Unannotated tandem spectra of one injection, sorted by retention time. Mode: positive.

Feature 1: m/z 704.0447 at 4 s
{[644.012,999];[645.015,190];[643.949,43];[239.904,42]}

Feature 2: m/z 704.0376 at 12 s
{[644.008,999];[645.015,212];[602.031,83];[218.909,75];[606.824,60];[448.849,58];[214.914,54];[344.879,54];[582.010,53];[510.863,48];[593.828,48];[233.007,47];[362.883,47];[417.881,47];[381.895,46];[518.898,45];[583.865,45];[662.905,45];[614.892,42];[665.979,42]}

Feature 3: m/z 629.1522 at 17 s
{[337.062,999];[338.065,115];[315.080,103];[629.153,80]}

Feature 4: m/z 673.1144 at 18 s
{[673.115,999];[315.080,833];[337.062,759];[381.028,286];[338.071,159];[316.082,155];[382.031,57];[359.050,50];[199.989,40];[178.008,39];[204.023,37];[255.033,35]}

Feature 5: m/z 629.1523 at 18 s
{[337.062,999];[629.154,108];[338.065,103];[315.081,93]}

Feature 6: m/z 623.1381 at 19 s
{[331.049,999];[623.133,266];[540.006,171];[287.055,139];[332.053,135];[349.055,85];[477.989,64];[337.061,49];[333.057,46];[225.056,41];[475.996,40]}

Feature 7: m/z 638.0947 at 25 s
{[293.096,999];[160.059,285];[294.096,171];[315.082,112];[247.090,62];[347.021,62];[542.956,61];[293.974,56];[349.027,56];[293.013,48];[348.015,46];[158.025,43];[257.078,41]}

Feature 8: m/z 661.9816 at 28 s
{[315.082,999];[622.038,156];[203.050,135];[369.019,132];[375.019,126];[545.069,126];[660.000,120];[225.933,107];[538.913,89];[584.039,86];[643.018,86];[471.079,83];[582.849,83];[385.996,77];[482.037,74];[504.925,74];[601.015,67];[558.905,61];[331.035,55];[409.993,55];[659.947,52];[318.204,49]}

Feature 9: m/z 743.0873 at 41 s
{[644.014,999];[122.057,183];[624.688,108];[120.082,91];[602.879,91];[291.942,88];[682.239,86];[613.103,83];[645.005,80];[556.701,68];[656.811,68];[708.938,68];[576.893,63];[576.841,51];[654.884,46]}

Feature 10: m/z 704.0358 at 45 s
{[644.009,999];[645.019,256];[542.761,103];[460.889,70];[548.721,64];[514.801,62];[164.922,60];[675.877,56];[599.655,49];[617.079,47];[522.061,43]}

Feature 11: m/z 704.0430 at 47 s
{[644.010,999];[645.015,288];[643.946,150];[462.831,114];[602.095,90];[701.825,78];[602.784,72];[540.712,63];[584.805,63];[685.038,60];[642.396,57]}

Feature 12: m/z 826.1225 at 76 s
{[622.031,999];[205.098,284];[188.075,170];[623.039,130];[736.911,103];[769.998,95];[563.017,82];[596.742,80];[160.074,77];[632.954,72];[168.001,66];[632.837,66];[712.685,66];[135.003,61];[413.978,58];[402.009,56];[701.997,53];[346.869,50];[622.996,48];[452.927,45]}

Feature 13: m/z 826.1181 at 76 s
{[622.028,999];[205.100,335];[188.071,217];[206.106,120];[623.021,108];[645.014,94];[644.010,78];[740.220,67];[675.732,62];[669.429,61];[552.793,58];[623.060,56];[475.994,53];[632.861,50];[579.021,49];[601.678,49];[621.943,49];[747.007,49];[540.992,47];[188.161,46];[118.071,43];[470.987,41]}

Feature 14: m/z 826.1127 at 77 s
{[622.029,999];[205.098,395];[188.072,155];[623.028,106];[540.009,82];[146.063,77];[267.991,54];[745.739,49];[273.066,48];[596.947,48];[666.870,48];[621.870,45];[208.054,44];[440.005,44];[135.001,42];[549.824,42];[682.349,42];[189.072,41];[750.740,41]}

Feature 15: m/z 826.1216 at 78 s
{[622.029,999];[188.073,274];[205.105,155];[621.984,126];[623.034,124];[620.091,68];[249.065,67];[551.088,62];[478.000,58];[440.000,56];[644.004,53];[540.002,50];[372.896,49];[712.456,49];[206.104,42];[316.982,42];[641.782,42];[791.980,42]}

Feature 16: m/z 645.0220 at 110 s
{[645.014,999];[583.909,488];[482.889,420];[568.941,409];[298.937,375];[524.057,318];[336.943,295];[543.824,284];[477.849,261];[535.033,250];[430.006,204]}

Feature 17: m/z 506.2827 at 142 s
{[506.282,999];[130.063,546];[288.203,427];[488.324,427];[129.101,319];[131.085,299];[147.073,294];[354.199,263];[465.265,258];[340.957,242];[406.903,232];[405.215,227];[396.731,216];[283.219,211];[502.192,211];[459.912,206];[486.011,206];[159.092,201];[430.237,196];[475.854,196];[484.275,191];[389.980,185]}

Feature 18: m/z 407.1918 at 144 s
{[407.186,999];[349.180,205];[130.067,102];[365.732,94];[194.939,78];[202.114,75];[86.096,73];[138.069,57]}

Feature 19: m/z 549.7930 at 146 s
{[549.792,999];[110.072,323];[296.146,222];[159.095,165];[457.202,165];[229.012,162];[306.139,159];[540.609,133];[327.170,124];[461.369,114];[337.054,105];[273.107,101];[224.973,98];[308.978,98];[345.104,98];[548.050,98];[460.227,95];[473.291,92];[122.162,86];[307.120,86];[544.232,82];[541.273,76]}

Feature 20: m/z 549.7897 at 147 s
{[549.787,999];[110.071,209];[324.146,192];[296.148,155];[341.189,124];[433.919,106];[429.051,89];[341.253,87];[158.093,77];[111.077,74];[414.235,74];[83.022,70];[388.073,64];[85.028,62];[138.066,62];[323.230,60];[279.133,58];[401.289,58];[347.091,57];[403.157,57];[258.850,55];[297.157,55]}

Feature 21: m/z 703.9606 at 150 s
{[644.014,999];[274.089,197];[501.041,106];[645.019,106];[190.077,102];[204.087,93];[155.079,78];[697.346,76];[429.257,74];[554.288,74];[645.644,74];[126.057,72];[502.945,72];[439.007,68];[476.784,68];[519.777,68];[674.476,68];[686.058,68];[486.984,61];[658.874,61];[646.026,59];[554.953,55]}

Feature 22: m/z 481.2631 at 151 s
{[481.262,999];[149.018,131];[254.913,131];[293.009,131];[397.133,118];[143.018,115];[267.007,115];[195.119,96];[82.941,83];[294.987,67];[338.815,58]}

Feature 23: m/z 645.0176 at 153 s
{[645.016,999];[409.912,602];[167.999,554];[431.033,409];[131.924,397];[534.931,397];[459.396,385];[621.303,361];[474.998,349];[428.853,337];[470.766,337];[229.009,325];[512.837,325];[583.684,325];[147.080,313];[491.935,313];[513.790,313];[540.022,301];[640.664,289];[520.449,277];[426.951,253];[393.839,241]}

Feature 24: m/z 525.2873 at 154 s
{[525.291,999];[472.812,126];[230.077,101];[223.959,89];[472.055,89];[406.784,86];[400.840,74];[122.027,67];[353.935,64];[366.875,64];[462.049,64];[428.888,52]}

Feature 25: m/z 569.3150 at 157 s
{[569.317,999];[530.643,137];[547.336,112];[539.982,99];[161.018,93];[470.811,88];[175.037,80];[83.020,74];[281.945,69];[479.159,66];[426.897,63];[428.919,63];[343.912,60];[280.976,55];[510.869,52];[543.967,44]}

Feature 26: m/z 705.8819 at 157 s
{[644.011,999];[645.014,219];[603.738,116];[140.064,89];[705.884,89];[493.769,87];[175.032,78];[139.033,72];[332.941,72];[508.346,72];[568.993,72];[569.906,72];[542.571,67];[539.600,65];[389.190,63];[494.960,60];[695.843,60];[628.889,58];[703.894,58];[296.020,56];[560.832,56];[676.200,51]}

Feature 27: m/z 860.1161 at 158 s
{[239.089,999];[489.171,137];[437.874,110];[601.098,110];[644.003,103];[660.806,103];[226.950,100];[728.761,93];[231.063,87];[640.780,87];[359.212,83];[644.893,83];[731.760,83];[191.986,80];[674.383,80];[239.060,77];[645.999,77];[669.128,73];[730.882,73];[232.172,70];[767.758,70];[255.023,67]}

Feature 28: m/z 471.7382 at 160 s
{[86.097,999];[453.350,330];[453.197,251];[132.107,202];[457.336,197];[178.194,172];[336.227,172];[469.270,167];[178.121,162];[113.068,157];[397.681,157];[400.904,157];[288.779,143];[245.184,138];[302.941,138];[254.927,133];[352.925,123];[324.151,118];[414.839,118];[442.128,113];[348.079,93];[203.116,89]}

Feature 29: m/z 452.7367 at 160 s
{[435.341,999];[210.152,787];[263.139,687];[120.084,500];[178.111,500];[288.073,462];[452.739,462];[451.189,437];[394.009,425];[226.198,387];[328.050,362];[372.874,325];[389.021,325];[432.903,312];[234.962,300];[278.839,300];[339.107,300];[354.900,300];[397.076,225];[338.812,212];[393.762,200]}

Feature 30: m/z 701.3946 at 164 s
{[644.015,999];[701.390,303];[127.049,113];[344.116,113];[430.783,111];[676.786,91];[662.887,79];[546.823,74];[594.921,72];[613.405,72];[83.059,69];[494.923,69];[592.920,59];[572.328,54];[609.017,54];[682.813,54];[329.982,49];[346.970,49];[349.054,49];[356.817,49];[80.948,47];[660.879,47]}

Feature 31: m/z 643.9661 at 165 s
{[287.137,999];[486.808,874];[643.958,800];[120.987,750];[482.924,750];[498.815,750];[184.891,700];[486.403,674];[455.958,625];[627.289,625];[301.124,550];[377.096,550];[383.996,550];[624.982,500];[548.656,449]}

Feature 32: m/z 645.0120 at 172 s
{[600.975,999];[294.898,888];[215.070,866];[483.909,844];[645.003,799];[458.218,755];[470.947,755];[514.072,732];[608.094,710];[390.006,666];[522.889,666];[290.915,511];[541.998,511];[532.079,488];[583.946,488];[330.941,466];[460.014,444];[587.243,444];[276.040,400]}

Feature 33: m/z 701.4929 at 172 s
{[701.499,999];[644.008,938];[300.133,162];[644.914,142];[136.072,138];[645.027,135];[666.829,132];[438.953,128];[540.087,108];[630.831,108];[687.182,101];[438.855,98];[482.849,98];[515.836,95];[327.115,91];[334.080,91];[425.901,91];[602.843,91];[646.513,84];[524.852,81];[562.766,81];[646.003,81]}

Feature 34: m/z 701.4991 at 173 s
{[644.008,999];[701.492,485];[644.999,144];[698.878,118];[568.867,106];[643.944,106];[614.783,97];[646.026,97];[175.030,94];[332.957,88];[180.072,79];[375.904,73];[520.856,73];[535.780,73];[371.787,68];[474.816,62];[644.895,59];[678.957,59];[255.900,53];[470.907,53];[534.803,53];[572.771,53]}

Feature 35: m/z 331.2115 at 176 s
{[331.207,999];[304.001,149];[301.117,126];[264.101,93];[105.068,83];[283.104,72];[155.087,70];[177.118,70];[295.201,70];[306.911,70];[255.106,64];[284.111,62];[172.990,60];[329.203,58];[267.206,54];[244.013,52];[291.080,52];[124.964,50];[80.940,44];[248.906,39];[262.905,39];[302.113,33]}

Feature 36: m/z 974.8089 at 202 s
{[274.092,999];[204.090,364];[126.055,243];[217.081,239];[292.100,227];[138.054,200];[159.090,198];[948.146,198];[189.083,194];[316.114,182];[275.096,180];[288.119,175];[179.035,158];[357.178,151];[167.037,133];[969.477,130];[168.068,124];[935.403,124];[173.095,122];[257.089,117];[310.190,115];[181.061,110]}

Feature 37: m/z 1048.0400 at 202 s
{[274.093,999];[204.087,346];[292.102,250];[138.056,154];[126.053,130];[366.140,123];[186.078,121];[293.099,114];[197.045,100];[187.075,96];[90.054,94];[217.081,93];[256.174,93];[339.135,82];[749.391,81];[974.587,79];[884.235,76];[995.364,75];[189.093,73];[405.162,73];[458.922,72];[987.922,72]}

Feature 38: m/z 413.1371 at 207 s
{[142.939,999];[220.072,153];[287.165,149];[285.069,123];[175.149,103];[312.810,76];[312.957,63]}

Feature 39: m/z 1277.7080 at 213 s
{[1274.918,999];[1274.631,967];[1274.353,834];[1274.052,570];[1274.791,481];[1274.516,300];[1274.486,292];[1275.052,273];[1248.860,254];[1164.218,246];[1260.956,221];[1275.361,219];[1252.564,211];[1274.200,205];[1262.314,186];[366.138,184];[138.052,181];[1220.109,181];[1260.172,181];[1108.977,178];[1136.763,178];[1275.188,178]}

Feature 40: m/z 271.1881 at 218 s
{[271.189,999];[255.160,198];[246.944,40];[228.028,36];[83.023,35];[248.892,27];[230.032,25];[256.235,25];[218.865,22];[217.182,21]}

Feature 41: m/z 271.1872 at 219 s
{[271.187,999];[256.260,299];[195.142,151];[167.142,116];[242.030,116];[248.899,91]}

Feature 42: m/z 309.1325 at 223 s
{[309.134,999];[307.185,118];[265.095,85];[247.085,81];[150.930,74];[284.883,55];[284.934,48]}

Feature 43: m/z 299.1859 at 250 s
{[299.186,999];[282.275,163];[246.893,152];[215.887,146];[297.247,132];[139.078,125];[123.117,119];[285.210,105];[231.890,102];[251.230,102];[127.004,98];[220.869,95];[247.035,54]}

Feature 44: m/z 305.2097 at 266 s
{[305.210,999];[170.952,115];[288.047,108];[238.918,90];[224.136,88];[164.918,80];[280.009,80];[181.056,68];[262.901,63];[202.897,60];[128.963,53];[279.152,53];[243.919,48];[273.038,43];[281.892,43]}

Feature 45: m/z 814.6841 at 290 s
{[184.072,999];[814.691,129];[185.073,77];[363.242,66];[783.988,61];[813.045,60];[589.843,57];[717.767,55];[361.193,49];[810.597,48];[258.289,46];[630.605,46];[811.615,46];[467.179,40]}

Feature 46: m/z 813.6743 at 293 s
{[184.073,999];[813.683,134];[348.723,53];[640.563,42]}

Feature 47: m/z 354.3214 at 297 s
{[331.302,999];[313.294,438];[295.285,293];[354.322,224];[129.076,195];[77.005,180];[214.097,145];[75.025,113];[99.067,110];[111.063,104];[167.176,104];[125.133,95];[332.846,95];[285.259,91];[349.163,88];[127.095,85];[350.334,85];[328.987,79];[131.090,72];[181.203,72];[349.324,63];[351.840,63]}

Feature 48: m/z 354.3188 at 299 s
{[331.305,999];[147.075,219];[354.321,214];[96.013,192];[313.300,170];[251.271,150];[299.160,118];[132.092,112];[269.228,110];[350.840,93];[293.176,90];[79.022,88];[117.072,88];[121.065,88];[187.157,88];[296.282,85];[215.056,82];[304.870,82];[142.978,79];[113.079,77];[275.239,77];[131.090,74]}

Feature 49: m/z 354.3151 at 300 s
{[331.304,999];[313.290,492];[295.284,360];[332.299,357];[113.081,230];[145.104,200];[129.071,153];[131.095,118];[77.009,112];[145.019,109];[349.308,103];[141.164,100];[270.284,100];[117.074,97];[122.064,94];[100.065,88];[101.042,88];[159.119,80];[265.041,80];[309.897,77];[313.257,77];[135.079,71]}

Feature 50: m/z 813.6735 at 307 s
{[184.074,999];[185.076,71]}

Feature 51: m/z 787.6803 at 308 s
{[184.074,999];[473.240,53];[584.645,51];[627.561,50];[382.924,47];[549.057,47];[265.153,45];[505.390,45];[123.004,44];[381.318,44];[663.406,42];[464.916,40]}

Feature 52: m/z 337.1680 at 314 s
{[337.167,999];[335.151,230];[189.005,206];[203.022,188];[170.990,170];[165.020,167];[225.043,151];[185.015,136];[197.046,107];[243.024,104];[267.099,102];[197.010,99];[319.206,99];[202.003,94];[125.094,89];[159.010,89];[184.987,89];[252.984,86];[333.133,83];[179.022,81];[204.031,81];[233.059,78]}

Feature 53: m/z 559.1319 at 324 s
{[559.132,999];[301.211,530];[302.212,86];[357.064,84];[223.063,53];[283.183,47];[331.143,45];[279.951,43];[337.230,41];[557.306,40];[169.099,38];[493.437,38];[147.006,37];[209.079,37];[449.224,33];[300.082,32];[339.250,32];[443.173,32];[360.030,31];[355.073,30];[523.328,30];[373.093,29]}

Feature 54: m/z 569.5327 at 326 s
{[569.534,999];[551.524,134];[283.286,87];[317.246,53];[123.116,42];[249.174,40];[204.180,39];[283.249,35];[566.569,32];[339.210,32];[318.238,31];[281.306,30];[394.116,28];[529.196,28];[310.325,28];[331.301,28];[513.424,28];[541.920,28];[567.516,28];[132.091,26];[401.141,25];[431.808,25]}

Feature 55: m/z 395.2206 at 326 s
{[349.187,999];[331.177,589];[367.198,570];[369.193,468];[372.204,327];[313.164,262];[333.177,260];[350.190,242];[351.174,235];[173.014,201];[257.105,187];[177.004,165];[227.060,160];[189.005,155];[311.155,148];[356.192,141];[169.050,133];[187.006,119];[237.243,112];[368.194,112];[195.072,109];[338.866,107]}

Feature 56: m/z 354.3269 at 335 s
{[331.302,999];[313.289,338];[332.298,206];[131.088,130];[295.281,128];[314.301,128];[147.079,97];[275.245,97];[112.071,80];[313.246,78];[135.121,75];[117.075,73];[145.104,73];[99.063,71];[177.132,67];[311.151,65];[135.088,61];[230.138,61];[157.126,59];[77.003,57];[103.057,57];[213.054,57]}

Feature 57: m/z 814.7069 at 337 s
{[184.074,999];[814.696,78];[185.078,48]}

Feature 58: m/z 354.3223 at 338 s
{[331.307,999];[313.291,455];[354.320,390];[77.004,254];[332.308,128];[127.092,119];[295.283,109];[133.090,104];[97.101,94];[333.298,92];[115.062,90];[251.272,90];[296.285,90];[253.283,87];[238.230,85];[149.103,75];[235.088,73];[157.128,70];[147.080,68];[131.092,65];[257.961,60];[143.087,58]}

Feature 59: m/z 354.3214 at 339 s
{[331.302,999];[354.319,348];[147.085,209];[313.298,209];[103.062,153];[149.098,150];[333.311,150];[331.339,137];[332.307,126];[349.317,115];[135.087,104];[145.091,102];[216.070,102];[264.939,94];[333.822,94];[351.832,94];[117.066,91];[251.022,88];[141.109,83];[231.208,80];[200.192,75];[227.199,75]}

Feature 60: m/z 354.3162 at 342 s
{[331.305,999];[354.319,517];[332.310,254];[313.293,243];[117.071,200];[349.317,151];[314.289,127];[89.044,95];[113.078,93];[208.033,90];[311.279,84];[75.026,82];[130.077,80];[260.028,77];[145.103,75];[225.207,73];[99.060,71];[174.137,71];[95.018,69];[133.092,69];[157.107,69];[265.180,69]}

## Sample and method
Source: Homo sapiens
Mass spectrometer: maXis
Preparation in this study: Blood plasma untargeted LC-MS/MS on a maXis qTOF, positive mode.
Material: blood plasma
Clinical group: before antibiotics
Treatment: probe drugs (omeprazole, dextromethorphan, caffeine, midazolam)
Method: LC-MS/MS positive mode maXis
Time: 005 min after dosing
Title: INN - Drug Metabolism Blood
